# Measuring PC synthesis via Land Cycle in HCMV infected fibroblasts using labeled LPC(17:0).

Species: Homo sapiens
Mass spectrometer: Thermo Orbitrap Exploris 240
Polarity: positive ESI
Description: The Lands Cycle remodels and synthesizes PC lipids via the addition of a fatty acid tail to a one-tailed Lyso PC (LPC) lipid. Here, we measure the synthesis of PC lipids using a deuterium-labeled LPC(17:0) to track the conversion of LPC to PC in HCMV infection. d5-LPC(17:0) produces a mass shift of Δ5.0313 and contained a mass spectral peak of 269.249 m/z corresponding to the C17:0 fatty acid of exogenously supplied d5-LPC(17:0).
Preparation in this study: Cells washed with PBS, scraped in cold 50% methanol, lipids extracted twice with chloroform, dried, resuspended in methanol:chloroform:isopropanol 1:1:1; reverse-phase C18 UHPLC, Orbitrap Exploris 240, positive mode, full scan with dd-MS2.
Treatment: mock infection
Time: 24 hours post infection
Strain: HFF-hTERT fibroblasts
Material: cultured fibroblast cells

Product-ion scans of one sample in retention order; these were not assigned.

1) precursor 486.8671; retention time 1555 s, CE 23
strong (>30%): 89.9783 98.0438 103.9083 139.8342 189.1148 257.2029 346.3828 387.4501 393.6812 465.0476

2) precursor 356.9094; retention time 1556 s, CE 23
strong (>30%): 54.9152 55.9194 69.9891 94.0890 104.1114

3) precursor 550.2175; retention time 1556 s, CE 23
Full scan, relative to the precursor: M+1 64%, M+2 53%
strong (>30%): 123.8764 142.1878 152.1223 233.7936

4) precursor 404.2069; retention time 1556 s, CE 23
strong (>30%): 89.9350 95.8816 144.9176 203.0703 212.1200 221.1147 223.2631

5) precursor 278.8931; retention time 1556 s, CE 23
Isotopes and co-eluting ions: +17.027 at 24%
strong (>30%): 67.0130 153.0506 202.0656 226.2805

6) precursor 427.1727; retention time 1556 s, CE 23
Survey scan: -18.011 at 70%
strong (>30%): 427.1738
medium (5-30%): 77.9531 116.0488 214.0246 298.2235 299.6826 338.8334

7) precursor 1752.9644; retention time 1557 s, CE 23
strong (>30%): 303.2281 309.1506 463.2598

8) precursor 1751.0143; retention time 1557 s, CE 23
strong (>30%): 171.2023 196.1355 215.1927 680.9225

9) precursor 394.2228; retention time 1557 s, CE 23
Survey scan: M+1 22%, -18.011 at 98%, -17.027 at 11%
strong (>30%): 97.8802 109.9784 111.1137 137.8680 214.1015 359.7863 369.0022

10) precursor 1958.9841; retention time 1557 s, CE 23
strong (>30%): 178.9112 219.5875 245.3291 394.4051 559.7722 655.5835 1183.3290

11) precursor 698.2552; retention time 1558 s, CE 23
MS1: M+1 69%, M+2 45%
strong (>30%): 221.0846 239.0951 295.1032 299.0612 369.1228 497.1690
medium (5-30%): 75.0697 107.9667 120.0542 284.0221 297.8203 298.1303 355.9131 417.3088

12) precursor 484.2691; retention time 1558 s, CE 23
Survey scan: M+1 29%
strong (>30%): 248.0724 256.0590 304.7921 309.7929 442.1620 484.2731
medium (5-30%): 110.1517

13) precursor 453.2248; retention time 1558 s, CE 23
strong (>30%): 453.2237
medium (5-30%): 66.0593 79.9934 110.1066 259.2372 280.1395

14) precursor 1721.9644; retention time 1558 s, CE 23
strong (>30%): 202.0658 203.1884 334.3553 343.0756 772.4639 772.7521 829.1395 1721.9626

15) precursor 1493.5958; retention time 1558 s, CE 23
strong (>30%): 220.0240 318.3153 348.7548 551.1047 632.4892 751.3571 1245.6812

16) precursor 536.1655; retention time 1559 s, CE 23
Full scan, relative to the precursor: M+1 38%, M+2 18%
strong (>30%): 299.0616
medium (5-30%): 57.9559 60.9037 88.9782 116.9128 116.9287 135.1282 171.7911 281.0507 290.7639 415.0364 481.4804 491.0471 503.1083

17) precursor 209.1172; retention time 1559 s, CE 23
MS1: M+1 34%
strong (>30%): 135.0804 209.1172
medium (5-30%): 87.0340
weak (<5%): 122.9661

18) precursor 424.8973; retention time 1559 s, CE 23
strong (>30%): 78.9088 186.7765

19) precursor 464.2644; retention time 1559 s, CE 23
strong (>30%): 99.9793 117.0923 173.1172 194.9468 221.8968 242.2792 308.9161 420.7624

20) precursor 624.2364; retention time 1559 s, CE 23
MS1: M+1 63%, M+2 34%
strong (>30%): 105.9702 195.8501 218.8824 219.9683 221.0846 240.8578 295.1039 396.0511 551.7057

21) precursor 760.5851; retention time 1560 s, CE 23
strong (>30%): 203.0857 281.0520 299.0614 300.0620 301.0588 357.0687 417.0365 431.0875 505.1042
medium (5-30%): 149.0447 167.0557 184.0737 221.0849 222.0864 239.0951 282.0519 283.0494 355.0703 356.0716 359.0287 360.0302 361.0273 415.0370 416.0371 429.0898 430.0908 503.1062 504.1094

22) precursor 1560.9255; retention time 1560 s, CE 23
strong (>30%): 202.0659 637.7745 883.8481

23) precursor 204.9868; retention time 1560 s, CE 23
strong (>30%): 204.9871
medium (5-30%): 88.9784

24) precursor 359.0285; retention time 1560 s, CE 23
strong (>30%): 76.0389 184.9039 247.9352 351.1332

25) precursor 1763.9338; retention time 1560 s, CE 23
strong (>30%): 203.0855
medium (5-30%): 176.9821 180.2664 248.6233 260.8969 314.9556 350.5847 491.0397 560.4838 574.7446 607.1243 619.9007 776.7913 829.6428 1605.3169 1728.9852

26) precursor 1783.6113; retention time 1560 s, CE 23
strong (>30%): 184.1599 198.9200 208.4062 218.6592 257.4939 262.7089 295.4474 1105.7916 1288.0735 1677.2670 1705.9542

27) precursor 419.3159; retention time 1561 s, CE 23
strong (>30%): 75.9850 133.9375 278.3100 317.7906 318.9873

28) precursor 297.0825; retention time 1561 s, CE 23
strong (>30%): 56.0358 83.9650 88.9783

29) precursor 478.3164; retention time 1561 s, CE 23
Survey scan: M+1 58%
strong (>30%): 56.1889 61.7732 65.3806 70.2044 73.8866 74.8713 75.1867 103.8239 108.0555 201.2741 286.4370

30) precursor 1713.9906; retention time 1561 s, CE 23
strong (>30%): 573.8282 696.0176 739.3936 1101.3083 1242.9473

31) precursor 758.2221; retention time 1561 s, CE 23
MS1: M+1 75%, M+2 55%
strong (>30%): 281.0510 299.0619 355.0699 359.0285 415.0364 429.0886 503.1078
medium (5-30%): 149.0449 167.0557 221.0847 225.0435 239.0954 295.1047 341.0186 758.2238
weak (<5%): 80.9478 172.1039 203.0710 224.2780 242.1425 300.0632 341.1084 350.6667 369.1223 475.0037

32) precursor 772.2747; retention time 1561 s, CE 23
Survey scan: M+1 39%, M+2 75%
strong (>30%): 102.9027 110.9087 239.0965 243.8025 295.1037

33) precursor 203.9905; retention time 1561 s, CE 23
strong (>30%): 203.9908
medium (5-30%): 101.1240

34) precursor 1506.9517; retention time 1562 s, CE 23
strong (>30%): 182.3303 183.6708 261.8415 843.8632 953.4240 1404.2576 1420.3851

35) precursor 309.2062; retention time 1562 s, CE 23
strong (>30%): 50.1875 61.8066 66.5017 107.9335 116.5811 118.6137 201.8775 238.8506 301.5296

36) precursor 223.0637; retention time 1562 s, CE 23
strong (>30%): 223.0638
medium (5-30%): 50.9003 86.0695 108.9219 163.0662 176.1625 207.0327

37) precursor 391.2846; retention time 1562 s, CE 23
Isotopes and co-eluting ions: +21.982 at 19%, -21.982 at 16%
strong (>30%): 64.2186 64.7264 115.1543 160.2605 189.7289 226.8210 230.9973

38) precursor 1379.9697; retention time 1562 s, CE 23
strong (>30%): 259.7865 413.4342 487.0003 579.2131 1271.1946

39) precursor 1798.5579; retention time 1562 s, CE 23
strong (>30%): 165.5276 235.3335 307.6741 331.6548 375.9155 1261.6426 1780.5691

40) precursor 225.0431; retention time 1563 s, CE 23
strong (>30%): 225.0430
medium (5-30%): 150.0193 159.1388

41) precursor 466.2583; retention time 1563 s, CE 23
strong (>30%): 113.9055 156.9712 174.8210 402.1679

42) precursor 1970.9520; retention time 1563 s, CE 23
strong (>30%): 174.1483 188.1753 236.5557 311.6715 407.4626 821.9189 1182.1569 1236.6000 1577.4990 1723.4592

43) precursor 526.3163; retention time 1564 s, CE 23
strong (>30%): 62.3995 70.8272 111.3256 119.4237 136.1417 144.2391 153.7294 260.2176 306.5982 325.4066 495.7724

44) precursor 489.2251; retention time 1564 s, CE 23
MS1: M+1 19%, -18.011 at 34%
strong (>30%): 489.2250
medium (5-30%): 148.8302 157.8116 312.2950 371.8262

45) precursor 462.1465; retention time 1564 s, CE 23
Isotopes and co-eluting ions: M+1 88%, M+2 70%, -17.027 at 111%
strong (>30%): 79.9229 123.1513 339.2303 422.3320

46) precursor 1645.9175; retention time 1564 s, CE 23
strong (>30%): 154.6201 165.7392 305.5709 363.7848 387.5560 666.2700 847.0723 1186.7653 1328.2883 1568.6586

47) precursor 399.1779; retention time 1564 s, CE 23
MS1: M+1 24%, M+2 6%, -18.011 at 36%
strong (>30%): 399.1776
weak (<5%): 53.0835 82.9766 138.8775 196.9360 260.7945 332.3417 384.8769

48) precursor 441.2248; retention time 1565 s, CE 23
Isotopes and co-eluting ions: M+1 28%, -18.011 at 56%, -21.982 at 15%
strong (>30%): 441.2241
weak (<5%): 133.1092 163.0394 200.2558 220.0745 231.2703 311.1509 338.7157 366.2397

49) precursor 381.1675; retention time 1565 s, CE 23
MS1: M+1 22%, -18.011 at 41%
strong (>30%): 381.1674
medium (5-30%): 53.9020 88.9781 103.0588 121.9968 179.9286 198.1850 266.8824 331.2132

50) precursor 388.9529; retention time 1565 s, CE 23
strong (>30%): 64.9569 86.9351 169.0598 231.1164

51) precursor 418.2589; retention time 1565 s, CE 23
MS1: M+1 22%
strong (>30%): 67.0808 80.1000 173.9845 176.8170 193.0529 214.7618 240.1128
